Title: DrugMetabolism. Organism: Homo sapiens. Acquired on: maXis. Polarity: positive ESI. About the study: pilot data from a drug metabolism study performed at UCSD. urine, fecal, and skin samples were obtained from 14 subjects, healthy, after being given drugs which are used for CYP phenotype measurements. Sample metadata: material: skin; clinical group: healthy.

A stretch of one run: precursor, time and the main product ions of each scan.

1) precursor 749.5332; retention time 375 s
major: [175.131 / 233.174 / 117.088 / 87.039 / 137.103 / 195.146 / 291.216 / 115.072 / 157.121 / 262.194]

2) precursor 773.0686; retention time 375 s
major: [186.123 / 117.087 / 244.165 / 215.144 / 273.186 / 447.293 / 175.131 / 505.335 / 563.376 / 389.252]

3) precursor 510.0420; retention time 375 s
major: [108.082 / 175.131 / 117.086 / 115.070 / 166.126 / 137.106 / 87.041 / 231.059 / 327.193 / 157.119]

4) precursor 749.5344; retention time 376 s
major: [175.130 / 233.174 / 117.088 / 87.040 / 137.103 / 262.195 / 108.081 / 166.125 / 291.221 / 204.150]

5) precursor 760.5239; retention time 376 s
major: [175.131 / 233.174 / 117.087 / 108.082 / 204.153 / 137.104 / 166.125 / 115.072 / 262.195 / 291.218]

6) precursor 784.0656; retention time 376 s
major: [117.087 / 784.075 / 563.374 / 186.121 / 215.146 / 680.460 / 99.075 / 447.300 / 175.130 / 776.055]

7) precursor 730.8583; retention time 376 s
major: [137.104 / 175.130 / 117.088 / 108.082 / 186.122 / 233.175 / 215.147 / 166.125 / 505.332 / 99.076]

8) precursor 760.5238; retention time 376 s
major: [175.130 / 233.174 / 117.087 / 108.081 / 137.104 / 204.153 / 291.217 / 262.195 / 166.126 / 115.071]

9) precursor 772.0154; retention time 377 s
major: [117.087 / 244.166 / 186.122 / 215.143 / 175.131 / 679.460 / 772.017 / 563.376 / 447.293 / 389.254]

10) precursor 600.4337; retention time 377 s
major: [600.432 / 85.095 / 273.236 / 173.150 / 395.366 / 371.223 / 413.385 / 309.278 / 231.064 / 231.191]

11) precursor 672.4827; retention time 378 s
major: [175.130 / 411.358 / 117.089 / 195.798 / 233.176 / 505.340 / 108.083 / 137.101 / 166.127 / 99.078]

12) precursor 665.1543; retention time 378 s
major: [117.086 / 663.460 / 175.130 / 233.173 / 663.525 / 166.125 / 108.082 / 495.264 / 607.388 / 137.103]

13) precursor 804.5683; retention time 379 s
major: [186.122 / 244.166 / 215.144 / 175.132 / 115.071 / 447.294 / 273.186 / 117.088 / 233.175 / 505.340]

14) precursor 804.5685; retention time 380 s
major: [117.088 / 186.122 / 244.166 / 302.207 / 175.130 / 273.188 / 215.143 / 505.335 / 737.500 / 679.459]

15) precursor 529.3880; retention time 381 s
major: [485.210 / 108.083 / 487.202 / 467.198 / 449.190 / 117.087 / 486.208 / 87.039 / 137.106]
minor: [233.178]

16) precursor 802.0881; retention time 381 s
major: [186.122 / 244.166 / 117.087 / 215.144 / 447.293 / 273.186 / 302.208 / 175.131 / 505.337 / 621.419]

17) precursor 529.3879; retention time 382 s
major: [485.207 / 175.130 / 117.088 / 108.082 / 467.198 / 449.184 / 166.125 / 137.104 / 486.213 / 115.071]

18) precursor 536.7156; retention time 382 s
major: [108.082 / 117.087 / 166.126 / 175.131 / 81.025 / 487.200 / 489.195 / 244.167 / 115.070 / 137.103]

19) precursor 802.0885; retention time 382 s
major: [244.166 / 186.122 / 273.187 / 215.143 / 117.087 / 175.131 / 447.293 / 505.336 / 563.376 / 233.173]

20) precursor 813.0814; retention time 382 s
major: [813.081 / 811.529 / 175.132 / 186.123 / 233.172 / 505.343 / 621.429 / 157.106 / 389.249 / 215.144]

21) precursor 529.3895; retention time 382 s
major: [117.087 / 108.082 / 485.208 / 175.132 / 137.104 / 449.189 / 487.204 / 467.197 / 115.072 / 486.207]

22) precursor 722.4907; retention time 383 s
major: [663.454 / 607.391 / 664.458 / 117.088 / 175.130 / 551.328 / 495.265 / 108.081 / 608.396 / 233.175]

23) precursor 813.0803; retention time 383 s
major: [811.530 / 813.078 / 447.290 / 563.382 / 652.591 / 505.335 / 389.256 / 117.087 / 737.499 / 186.124]

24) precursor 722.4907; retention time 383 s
major: [663.453 / 664.455 / 607.393 / 117.087 / 551.328 / 608.394 / 175.132 / 495.266]
minor: [233.173 / 108.081]

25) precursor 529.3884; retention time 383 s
major: [108.082 / 117.088 / 485.205 / 137.105 / 87.039 / 175.131 / 467.196 / 233.175 / 449.186 / 115.071]

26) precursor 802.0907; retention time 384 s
major: [215.144 / 186.123 / 244.165 / 273.186 / 175.131 / 447.293 / 505.337 / 563.379 / 302.207 / 117.088]

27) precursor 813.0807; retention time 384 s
major: [813.075 / 811.537 / 244.162 / 215.148 / 115.072 / 563.375 / 621.419 / 186.125 / 652.589 / 117.086]

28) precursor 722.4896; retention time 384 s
major: [663.455 / 664.458 / 607.391 / 551.329 / 495.266]
minor: [608.396 / 117.088 / 175.131 / 233.176 / 665.459]

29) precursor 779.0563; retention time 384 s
major: [775.532 / 117.087 / 175.131 / 776.530 / 87.039 / 115.071 / 137.103 / 166.126 / 233.177 / 108.082]

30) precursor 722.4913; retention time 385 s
major: [663.453 / 664.457 / 607.392 / 551.328]
minor: [495.264 / 608.396 / 175.131 / 117.087 / 233.173 / 665.461]

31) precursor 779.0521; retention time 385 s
major: [117.088 / 775.523 / 175.131 / 233.174 / 87.039 / 776.538 / 137.104 / 108.081 / 262.195 / 777.552]

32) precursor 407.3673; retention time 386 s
major: [407.372 / 203.178 / 405.321 / 147.115]
minor: [405.171 / 111.113 / 217.192 / 300.162 / 135.109 / 150.134]

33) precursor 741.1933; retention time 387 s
major: [299.061 / 503.105 / 429.090 / 175.131 / 117.088 / 359.031 / 233.175 / 355.070 / 239.092 / 300.061]

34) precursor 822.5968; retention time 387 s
major: [175.132 / 117.087 / 819.557 / 291.216 / 820.565 / 108.081 / 262.195 / 233.174 / 166.127 / 137.104]

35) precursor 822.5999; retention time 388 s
major: [175.132 / 233.174 / 117.087 / 204.154 / 819.562 / 820.562 / 137.104 / 262.197 / 291.213 / 108.083]

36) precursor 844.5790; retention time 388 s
major: [841.541 / 844.582 / 842.545]
minor: [842.105 / 115.072 / 841.696 / 117.086 / 215.149 / 323.084 / 447.294]

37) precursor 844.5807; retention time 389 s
major: [844.581 / 841.543 / 842.550]
minor: [842.103 / 99.075 / 157.118 / 175.131 / 447.308 / 445.309 / 841.100]

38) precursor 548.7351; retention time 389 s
major: [117.086 / 108.083 / 233.175 / 175.130 / 115.073 / 166.127 / 99.081 / 137.104 / 337.110 / 493.992]

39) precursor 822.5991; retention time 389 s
major: [117.087 / 175.131 / 233.173 / 108.082 / 115.072 / 291.217 / 262.195 / 157.120 / 137.103 / 99.076]

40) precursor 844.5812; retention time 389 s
major: [844.581 / 841.544 / 842.547]
minor: [842.098 / 175.133 / 843.069 / 621.422 / 841.637 / 401.286 / 233.173]

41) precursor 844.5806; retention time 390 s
major: [844.580]
minor: [841.540 / 842.602 / 842.545 / 842.096 / 244.167 / 215.146 / 117.086 / 273.182 / 175.131]

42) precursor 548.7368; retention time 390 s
major: [117.086 / 108.081 / 137.103 / 115.072 / 175.131 / 87.040 / 233.175 / 99.075 / 157.121 / 367.267]

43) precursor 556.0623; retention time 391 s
major: [108.080 / 137.104 / 166.127 / 175.132 / 233.172 / 117.089 / 215.148 / 204.154 / 187.035 / 79.060]

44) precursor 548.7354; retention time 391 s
major: [117.088 / 108.082 / 175.131 / 137.104 / 233.174 / 166.125 / 115.072 / 157.120 / 87.040]
minor: [291.213]

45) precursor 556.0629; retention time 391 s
major: [175.129 / 108.083 / 117.087 / 195.148 / 137.102 / 215.147 / 233.175 / 195.804 / 204.153 / 81.027]

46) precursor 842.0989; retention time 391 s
major: [842.101 / 273.187 / 737.512 / 186.123 / 505.341 / 175.131 / 447.294 / 389.263 / 215.144 / 621.420]

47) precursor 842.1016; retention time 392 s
major: [842.103 / 175.131 / 117.087 / 563.379 / 186.124 / 233.174 / 679.459 / 447.293 / 215.144 / 621.418]

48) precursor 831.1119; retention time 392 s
major: [186.123 / 273.187 / 215.145 / 447.295 / 505.335 / 175.130 / 621.418 / 244.166 / 563.373 / 829.556]

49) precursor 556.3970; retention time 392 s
major: [108.082 / 137.104 / 166.128 / 117.088 / 186.123 / 175.131 / 101.092 / 233.175 / 87.037 / 215.146]

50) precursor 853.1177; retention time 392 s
major: [233.176 / 117.087 / 175.131 / 262.196 / 851.570 / 291.213 / 166.126 / 159.136 / 157.120 / 101.091]

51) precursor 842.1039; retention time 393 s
major: [842.105 / 175.130 / 679.461 / 233.176 / 563.380 / 273.183 / 621.412 / 447.293 / 737.504]
minor: [186.122]

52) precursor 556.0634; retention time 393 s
major: [108.081 / 117.087 / 166.127 / 175.131 / 195.146 / 137.106 / 552.642 / 157.118 / 81.025 / 99.073]

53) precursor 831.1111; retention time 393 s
major: [186.123 / 215.144 / 244.165 / 117.087 / 273.187 / 175.131 / 302.208 / 447.293 / 505.335 / 679.461]

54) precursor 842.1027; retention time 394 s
major: [842.100 / 186.121 / 447.295 / 737.501 / 175.131 / 621.417]
minor: [117.087 / 679.461 / 233.174 / 563.377]

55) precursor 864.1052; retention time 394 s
major: [186.122 / 273.186 / 175.132 / 244.165 / 505.334 / 302.206 / 447.295 / 99.076 / 621.416 / 233.172]

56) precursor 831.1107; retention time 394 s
major: [186.122 / 215.144 / 244.165 / 273.186 / 117.087 / 302.208 / 175.131 / 829.557 / 447.296 / 505.338]

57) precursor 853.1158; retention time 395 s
major: [175.131 / 233.177 / 291.219 / 117.088 / 137.104 / 851.563 / 349.258 / 262.196 / 108.082 / 101.093]

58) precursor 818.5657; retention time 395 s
major: [233.174 / 175.131 / 117.087 / 204.153 / 108.082 / 291.216 / 166.125 / 137.104 / 262.196 / 99.076]

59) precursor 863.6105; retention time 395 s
major: [244.165 / 215.145 / 447.292 / 505.335 / 273.187 / 302.208 / 175.131 / 186.124 / 563.374 / 737.502]

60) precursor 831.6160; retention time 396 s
major: [186.122 / 273.186 / 215.144 / 175.131 / 447.292 / 244.165 / 117.087 / 389.254 / 302.206 / 505.333]

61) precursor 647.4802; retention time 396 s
major: [337.107 / 175.136 / 645.469]
minor: [644.454 / 173.151 / 338.113 / 644.409 / 224.173 / 282.139 / 139.036]

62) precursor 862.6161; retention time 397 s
major: [244.166 / 117.088 / 186.120 / 447.294 / 505.337 / 215.147 / 273.190 / 621.422 / 360.254 / 737.498]

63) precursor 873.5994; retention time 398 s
major: [873.602]
minor: [621.427 / 175.130 / 871.143 / 871.612 / 87.040 / 870.105 / 679.464 / 215.146 / 854.595]

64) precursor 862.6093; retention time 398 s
major: [186.122 / 273.186 / 244.165 / 117.088 / 302.210 / 175.132 / 215.145 / 214.136 / 505.336 / 389.266]

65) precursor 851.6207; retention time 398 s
major: [175.132 / 233.173 / 117.087 / 291.213 / 115.071 / 137.103 / 101.091 / 108.083 / 262.194 / 99.077]

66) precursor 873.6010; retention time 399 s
major: [873.600]
minor: [871.126 / 871.636 / 215.140 / 870.678 / 872.071 / 99.072 / 302.208 / 117.087 / 871.697]

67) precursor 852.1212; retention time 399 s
major: [233.174 / 117.087 / 175.132 / 291.215 / 262.194 / 137.104 / 108.082 / 115.072 / 195.150 / 101.092]

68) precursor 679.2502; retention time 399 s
major: [365.136 / 337.104 / 366.138]
minor: [338.107 / 677.522 / 367.145 / 677.486 / 117.090 / 137.105 / 243.099]

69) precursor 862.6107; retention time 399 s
major: [273.185 / 244.165 / 175.131 / 117.087 / 186.124 / 859.083 / 858.579 / 272.179 / 185.117 / 302.209]

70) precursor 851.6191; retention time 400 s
major: [233.175 / 175.131 / 117.087 / 204.152 / 262.196 / 291.215 / 115.072 / 137.103 / 157.120 / 99.076]

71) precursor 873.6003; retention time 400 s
major: [873.601]
minor: [871.126 / 871.627 / 870.629 / 273.185 / 175.131 / 244.167 / 117.088 / 99.076 / 679.458]

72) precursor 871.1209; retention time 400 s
major: [871.118 / 186.119 / 621.413 / 679.458 / 206.137 / 389.256 / 227.200 / 273.185 / 157.124 / 505.335]

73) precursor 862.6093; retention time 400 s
major: [186.123 / 244.166 / 215.145 / 175.131 / 273.186 / 859.079 / 117.088 / 302.208 / 157.121 / 858.578]

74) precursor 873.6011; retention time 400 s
major: [873.600]
minor: [871.127 / 871.636 / 447.294 / 621.422 / 273.185 / 563.382 / 737.508 / 679.457 / 186.120]

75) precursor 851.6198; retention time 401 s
major: [175.131 / 233.172 / 291.216 / 117.088 / 137.104 / 204.153 / 108.082 / 115.072 / 157.120 / 262.194]

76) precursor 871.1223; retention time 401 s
major: [871.124 / 186.124 / 621.414 / 563.378 / 227.199 / 389.271 / 157.122 / 233.173 / 737.504 / 679.468]

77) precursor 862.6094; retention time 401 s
major: [215.143 / 244.165 / 859.079 / 273.187 / 117.087 / 175.131 / 302.207 / 186.122 / 858.576 / 447.296]

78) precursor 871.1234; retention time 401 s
major: [871.118 / 737.503 / 244.166 / 621.422 / 505.330 / 175.130 / 389.258 / 233.180 / 853.584 / 99.074]

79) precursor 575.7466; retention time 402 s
major: [117.086 / 108.082 / 137.103 / 233.175 / 115.072 / 505.331 / 99.075 / 186.125 / 87.041 / 215.152]

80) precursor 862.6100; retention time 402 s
major: [273.187 / 244.165 / 186.123 / 117.087 / 215.144 / 175.131 / 302.207 / 859.080 / 331.227 / 157.119]

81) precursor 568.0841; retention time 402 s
major: [108.082 / 117.087 / 175.130 / 137.104 / 233.176 / 166.127]
minor: [115.070 / 291.216 / 157.117 / 87.040]

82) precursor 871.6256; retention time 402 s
major: [871.623 / 621.415 / 679.458 / 870.116 / 447.293 / 505.340 / 737.504 / 157.121 / 389.253 / 186.121]

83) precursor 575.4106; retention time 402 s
major: [108.082 / 233.174 / 175.128 / 117.085 / 166.128 / 389.256 / 137.104 / 195.802 / 99.075 / 447.293]

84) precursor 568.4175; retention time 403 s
major: [117.088 / 108.082 / 175.130 / 233.174 / 137.103 / 166.126 / 115.071 / 87.039]
minor: [157.121 / 99.074]

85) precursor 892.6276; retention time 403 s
major: [889.657 / 621.421 / 273.189 / 737.500 / 890.655 / 215.147 / 244.168 / 795.542 / 117.087 / 505.332]

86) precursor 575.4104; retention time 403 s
major: [175.130 / 108.082 / 117.088 / 563.378 / 233.174 / 137.105 / 115.071 / 166.126 / 186.121 / 215.143]

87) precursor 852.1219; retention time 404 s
major: [175.131 / 233.174 / 117.087 / 262.196 / 291.216 / 137.104 / 204.152 / 108.082 / 166.126 / 157.120]

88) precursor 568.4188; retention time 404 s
major: [117.087 / 175.131 / 108.081 / 137.103 / 411.362 / 166.126 / 233.175 / 157.121 / 115.073 / 87.039]

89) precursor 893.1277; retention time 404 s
major: [273.188 / 117.087 / 889.659 / 175.130 / 679.462 / 215.142 / 737.509 / 186.122 / 302.203 / 244.165]

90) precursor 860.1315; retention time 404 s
major: [215.145 / 244.165 / 273.187 / 186.123 / 621.419 / 563.378 / 175.132 / 447.294 / 117.088 / 737.501]

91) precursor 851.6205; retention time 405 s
major: [233.174 / 175.131 / 117.088 / 291.217 / 262.196 / 204.152 / 137.104 / 108.082 / 166.125 / 157.120]

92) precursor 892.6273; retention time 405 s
major: [302.207 / 889.659 / 244.164 / 186.123 / 273.185 / 621.424 / 331.225 / 215.148 / 505.333 / 175.130]

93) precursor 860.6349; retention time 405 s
major: [244.165 / 186.122 / 273.187 / 215.143 / 447.293 / 117.087 / 302.208 / 563.379 / 621.419 / 737.499]

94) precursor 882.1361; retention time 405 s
major: [175.131 / 117.088 / 233.173 / 880.577 / 291.218 / 137.104 / 262.197 / 166.125 / 204.153 / 99.076]

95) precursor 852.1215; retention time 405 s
major: [175.131 / 233.174 / 117.087 / 291.217 / 262.195 / 108.082 / 204.153 / 166.126 / 137.104 / 115.072]

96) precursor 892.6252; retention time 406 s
major: [117.087 / 447.293 / 890.662 / 889.663 / 215.145 / 302.210 / 389.260 / 99.076 / 563.374 / 186.122]

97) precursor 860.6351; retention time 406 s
major: [186.122 / 273.186 / 447.294 / 215.145 / 244.165 / 679.460 / 563.378 / 117.088 / 621.418 / 302.208]

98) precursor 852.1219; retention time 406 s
major: [233.174 / 175.131 / 117.088 / 291.217 / 204.153 / 262.195 / 108.082 / 137.104 / 157.120 / 166.126]

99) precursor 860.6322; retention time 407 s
major: [244.165 / 186.121 / 273.188 / 215.145 / 447.293 / 621.419 / 563.377 / 679.460 / 389.252 / 117.087]

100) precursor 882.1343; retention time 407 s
major: [880.592 / 175.130 / 233.173 / 262.193 / 880.076 / 137.104 / 291.218 / 879.579 / 117.088 / 115.072]
